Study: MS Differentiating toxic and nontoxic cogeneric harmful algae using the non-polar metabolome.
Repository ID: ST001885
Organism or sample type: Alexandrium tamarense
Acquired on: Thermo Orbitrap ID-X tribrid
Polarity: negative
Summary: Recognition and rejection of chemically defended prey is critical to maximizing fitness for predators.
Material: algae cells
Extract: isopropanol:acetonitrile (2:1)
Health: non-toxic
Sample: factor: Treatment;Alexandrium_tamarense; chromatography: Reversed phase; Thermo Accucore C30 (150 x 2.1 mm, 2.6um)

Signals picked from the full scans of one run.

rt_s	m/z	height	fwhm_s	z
219	701.500	1.3e5	15	1
219	696.542	1.2e5	3	1
219	789.529	9.7e4	4	-
219	1633.080	9.6e4	3	1
219	662.500	9.4e4	5	-
219	1590.093	7.0e4	3	-
219	806.542	4.1e5	5	1
219	910.536	2.6e5	4	1
219	1051.491	1.6e5	3	1
219	660.461	1.4e5	5	1
219	664.516	1.1e5	8	1
219	950.510	1.0e5	5	-
219	538.348	9.5e4	4	-
219	821.590	9.1e4	6	1
219	319.002	8.5e4	5	-
219	949.534	7.9e4	8	-
219	385.010	7.4e4	16	-
219	218.989	7.2e4	11	-
219	569.022	7.0e4	19	-
220	1259.701	2.1e5	4	1
220	786.529	2.1e5	4	1
220	801.516	1.5e5	4	1
220	433.263	1.5e5	4	-
220	345.104	1.4e5	11	-
220	821.553	1.3e5	4	-
220	723.465	1.3e5	4	-
220	455.014	1.0e5	17	-
220	813.548	9.7e4	4	-
220	226.995	8.1e4	16	-
221	975.533	1.4e5	4	-
221	882.563	1.2e5	4	1
221	933.567	1.2e5	6	1
221	835.569	8.2e4	4	1
221	353.004	7.0e4	10	-
221	867.530	3.2e5	5	1
221	1045.576	2.1e5	4	1
221	983.595	2.0e5	5	1
221	204.989	1.1e5	12	-
221	547.022	7.0e4	14	-
221	485.005	7.0e4	17	-
222	299.099	2.9e5	11	-
222	897.642	1.9e5	5	1
222	455.422	1.4e5	3	-
222	1093.303	1.4e5	4	1
222	958.612	1.2e5	6	1
222	358.994	1.0e5	15	-
222	419.032	9.2e4	9	-
222	811.497	7.8e4	4	-
222	180.989	7.4e4	12	-
222	1173.713	7.1e4	3	-
222	369.035	7.1e4	15	-
222	897.589	7.0e4	3	-
222	703.458	3.1e5	3	1
222	341.004	1.5e5	16	-
222	746.469	1.3e5	4	-
222	902.637	1.2e5	8	-
222	862.567	1.2e5	4	1
222	693.429	9.5e4	3	-
222	913.498	9.4e4	3	-
222	519.027	7.2e4	17	-
222	822.560	7.0e4	8	-
223	817.435	3.3e5	5	1
223	794.513	2.4e5	2	1
223	273.017	8.7e4	9	-
223	817.514	3.8e5	6	1
223	863.600	3.6e5	4	1
223	686.477	2.1e5	5	1
223	815.453	1.4e5	4	1
223	746.506	1.2e5	4	-
223	608.246	9.5e4	4	-
223	241.011	8.7e4	14	-
224	1161.636	2.1e5	4	1
224	293.176	1.4e5	9	-
224	1307.639	1.2e5	4	1
224	695.526	8.1e4	4	-
224	732.503	6.9e4	8	-
224	823.569	3.0e5	7	1
224	308.998	1.3e5	9	-
224	423.007	1.2e5	17	-
224	1043.561	1.1e5	3	1
224	159.975	1.1e5	7	-
224	986.577	1.0e5	4	-
224	783.482	9.6e4	3	-
224	806.498	8.6e4	6	-
224	903.640	8.0e4	9	-
224	1081.501	7.8e4	3	1
224	907.489	7.6e4	2	-
224	633.035	7.4e4	17	-
224	370.994	7.0e4	6	-
225	813.480	2.9e5	2	-
225	811.464	2.6e5	2	-
225	861.499	2.4e5	4	1
225	816.519	2.3e5	4	-
225	933.539	2.2e5	3	1
225	975.533	2.2e5	2	-
225	789.516	1.9e5	4	1
225	816.563	1.8e5	2	-
225	842.579	1.8e5	6	1
225	1035.495	1.7e5	3	1
225	1027.566	1.3e5	4	1
225	1125.658	1.1e5	4	1
225	963.549	9.8e4	4	1
225	808.558	9.4e4	3	-
225	968.684	9.1e4	7	1
225	300.992	9.1e4	16	-
225	1029.509	8.0e4	7	-
225	688.516	7.1e4	2	-
226	748.498	4.1e5	3	1
226	1071.633	3.6e5	3	1
226	793.503	3.6e5	4	-
226	635.453	1.9e5	3	1
226	882.610	1.9e5	3	1
226	809.498	1.6e5	3	1
226	933.504	1.6e5	3	1
226	906.632	1.4e5	3	1
226	794.488	1.3e5	2	1
226	837.585	8.2e4	4	-
226	387.026	8.1e4	17	-
226	715.500	7.7e4	6	-
226	815.532	7.7e4	4	1
226	699.465	1.9e5	3	1
226	727.500	1.8e5	3	1
226	905.544	1.5e5	4	-
226	405.017	1.2e5	17	-
226	192.989	9.7e4	18	-
226	473.005	9.0e4	4	-
226	1165.637	8.6e4	2	-
226	606.474	7.7e4	3	-
227	765.516	8.5e4	6	1
227	916.534	7.1e4	4	-
228	1712.180	9.2e4	3	1
228	218.989	7.1e4	3	-
228	830.535	7.0e4	6	1
228	1898.249	1.7e5	4	1
228	705.489	7.8e4	4	-
229	784.570	1.9e5	6	1
229	785.562	1.1e5	3	1
229	837.652	1.1e5	7	-
229	858.244	7.1e4	5	-
230	173.436	1.4e5	4	-
230	1897.245	1.0e5	6	-
230	1469.094	8.8e4	5	-
230	921.539	7.1e4	3	-
231	784.555	1.3e5	4	-
232	173.435	1.6e5	6	-
232	1544.160	1.3e5	5	1
232	849.609	1.2e5	6	-
232	1468.092	7.8e4	4	-
232	1679.194	7.5e4	4	1
232	739.516	7.0e4	6	-
232	719.487	3.8e5	5	1
232	836.574	1.1e5	7	-
232	851.624	1.0e5	7	-
232	847.532	7.2e4	3	-
233	784.574	2.3e5	6	1
233	742.503	1.3e5	4	-
233	1505.071	1.2e5	4	1
233	985.506	8.8e4	2	-
234	972.627	2.3e5	4	1
234	173.436	1.0e5	3	-
234	435.007	7.3e4	5	-
234	793.559	7.2e4	3	-
235	631.334	1.8e5	5	1
235	875.562	1.7e5	3	1
235	1552.069	1.2e5	2	1
235	749.480	1.1e5	4	1
235	700.477	1.1e5	3	-
235	746.514	1.0e5	4	-
235	756.518	8.1e4	3	1
236	772.558	3.9e5	4	1
236	811.475	2.3e5	3	1
236	837.585	1.7e5	4	1
236	1487.982	1.5e5	3	1
236	1092.567	1.1e5	5	1
236	586.328	6.9e4	7	-
236	1615.129	3.1e5	4	1
236	813.480	2.9e5	2	1
236	975.533	2.7e5	4	-
236	1044.564	1.8e5	4	1
236	916.595	9.7e4	4	-
236	622.460	9.4e4	4	-
236	670.453	9.0e4	18	-
236	469.402	8.5e4	3	-
236	746.467	7.8e4	2	-
237	745.511	1.4e5	4	-
237	1624.114	1.3e5	3	1
237	1074.593	1.3e5	3	-
237	793.514	1.2e5	4	1
237	1681.994	7.5e4	3	-
237	1433.002	2.4e5	3	1
237	843.412	1.1e5	4	1
238	915.457	4.1e5	3	1
238	929.525	3.5e5	4	1
238	1043.561	2.8e5	4	-
238	878.528	2.6e5	3	1
238	863.530	2.1e5	3	1
238	871.558	2.0e5	4	1
238	669.450	2.0e5	20	-
238	1654.055	1.8e5	4	1
238	975.516	1.8e5	3	1
